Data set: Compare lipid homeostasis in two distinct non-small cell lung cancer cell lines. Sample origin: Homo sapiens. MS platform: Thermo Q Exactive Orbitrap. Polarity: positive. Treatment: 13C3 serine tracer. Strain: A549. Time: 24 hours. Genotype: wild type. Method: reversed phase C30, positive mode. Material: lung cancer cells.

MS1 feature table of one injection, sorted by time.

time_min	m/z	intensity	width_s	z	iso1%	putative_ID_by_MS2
17.16	729.6659	3.7e6	24	-	-
17.16	795.7088	2.3e6	17	1	54
17.18	384.3258	2.4e6	19	1	26
17.20	685.6241	4.7e8	14	1	49	C44H81N2O3+
17.20	730.6821	3.8e8	19	1	53
17.20	667.6128	2.8e7	15	1	47
17.20	744.6974	2.0e7	20	1	54
17.20	717.6699	1.3e7	16	1	25
17.20	733.6913	8.8e6	17	-	-
17.20	742.6820	4.5e6	14	1	71
17.20	879.6525	3.4e6	19	1	61
17.20	1370.2427	1.2e6	6	1	102
17.21	707.6061	2.0e7	12	1	45
17.21	703.5750	1.7e7	11	1	46
17.21	710.7132	9.1e6	13	1	52
17.21	647.6428	2.8e6	12	1	42	C42H83N2O2+
17.21	725.5577	1.4e6	11	1	61
17.21	738.7458	1.1e6	15	1	72
17.21	724.7300	1.0e6	11	1	62
17.23	386.3417	1.2e6	13	-	-
17.23	859.6835	1.1e6	13	1	74
17.24	665.6558	2.1e8	12	1	47	C42H85N2O3+
17.24	773.7251	1.1e6	18	-	-
17.25	728.5197	1.2e6	10	1	51
17.28	706.5379	1.9e7	11	1	44	PC 30:0, C38H76NO8P [M+H]+
17.30	804.4903	1.1e6	10	-	-
17.31	853.5920	1.3e6	24	-	-
17.33	802.4902	1.6e6	15	-	-
17.33	664.6443	9.3e5	47	-	-
17.38	367.3357	5.2e6	7	1	28
17.47	852.5877	2.8e6	22	-	-
17.47	782.5702	1.4e6	10	1	44
17.48	754.5357	1.5e6	28	-	-
17.48	854.5877	1.1e6	21	1	52
17.51	610.1841	2.6e6	6	1	56
17.52	522.5971	1.4e6	7	1	37
17.52	755.5409	1.2e6	10	-	-
17.57	732.5537	2.1e7	27	1	46
17.57	999.8710	1.3e6	9	1	78
17.58	726.7102	1.1e6	34	1	74
17.65	895.6482	1.0e6	29	1	79
17.68	747.6799	2.9e7	37	-	-
17.68	513.5371	3.1e6	5	1	38
17.68	531.5477	2.5e6	5	1	26
17.68	749.6863	1.8e6	32	1	14
17.70	705.5903	1.3e7	9	1	53	C39H82N2O6P+
17.70	758.5693	9.8e6	17	1	48	PC 34:2, C42H80NO8P [M+H]+
17.70	826.5724	7.4e6	14	1	45
17.70	699.6401	6.1e6	10	1	50
17.70	794.5462	2.8e6	15	1	44
17.70	784.5852	2.5e6	12	1	45
17.70	774.7064	2.2e6	36	1	49
17.70	679.6717	2.0e6	9	1	59
17.70	761.6960	1.8e6	33	1	32
17.70	448.2905	1.5e6	33	1	27
17.70	553.5295	1.2e6	5	1	41
17.70	727.5726	9.7e5	13	1	55
17.71	665.5978	2.7e6	26	1	55
17.71	766.5398	1.5e6	10	1	44
17.71	464.3735	1.4e6	23	-	-
17.71	718.6197	1.4e6	33	-	-
17.71	762.6710	1.4e6	29	-	-
17.71	540.3323	1.4e6	12	-	-
17.71	684.5413	1.4e6	10	-	-
17.71	690.5063	1.4e6	8	1	49
17.71	577.5184	1.1e6	8	1	40
17.72	502.2927	2.5e6	8	1	28
17.72	841.5905	1.6e6	8	-	-
17.72	733.6634	1.2e6	31	-	-
17.74	369.3514	7.8e6	6	1	30	C27H45+
17.74	716.5228	2.7e6	8	1	43
17.77	746.6766	5.9e7	37	-	-
17.77	748.6830	8.0e6	34	-	-
17.77	683.6096	7.0e6	49	-	-
17.77	683.6567	6.8e6	48	-	-
17.77	760.6921	3.3e6	36	-	-
17.77	840.5872	3.0e6	10	-	-
17.77	729.6559	2.9e6	20	-	-
17.77	981.8597	2.8e6	10	1	72
17.77	742.5374	2.4e6	6	1	44
17.77	818.6273	1.8e6	9	1	53
17.77	842.5868	1.6e6	8	1	40
17.77	745.6593	1.6e6	31	-	-
17.77	794.6266	1.2e6	7	1	47
17.77	866.6042	1.2e6	7	1	53
17.77	759.6736	1.1e6	17	-	-
17.77	765.5387	1.0e6	14	-	-
17.78	720.5539	6.1e6	7	1	49	C39H79NO8P+
17.78	1028.9334	5.7e6	23	1	68
17.78	732.6617	2.2e6	33	-	-
17.78	950.5579	1.2e6	11	1	57
17.80	1026.9182	1.2e6	9	1	72
17.82	858.4858	2.0e6	11	-	-
17.82	551.3082	9.4e5	3	-	-
17.84	736.5422	1.4e7	9	1	56
17.84	723.6011	8.5e6	19	1	51
17.84	773.5379	5.8e6	11	1	49
17.84	686.4388	3.5e6	9	1	23
17.84	759.5237	1.4e6	10	1	67
17.84	777.5692	1.3e6	9	-	-
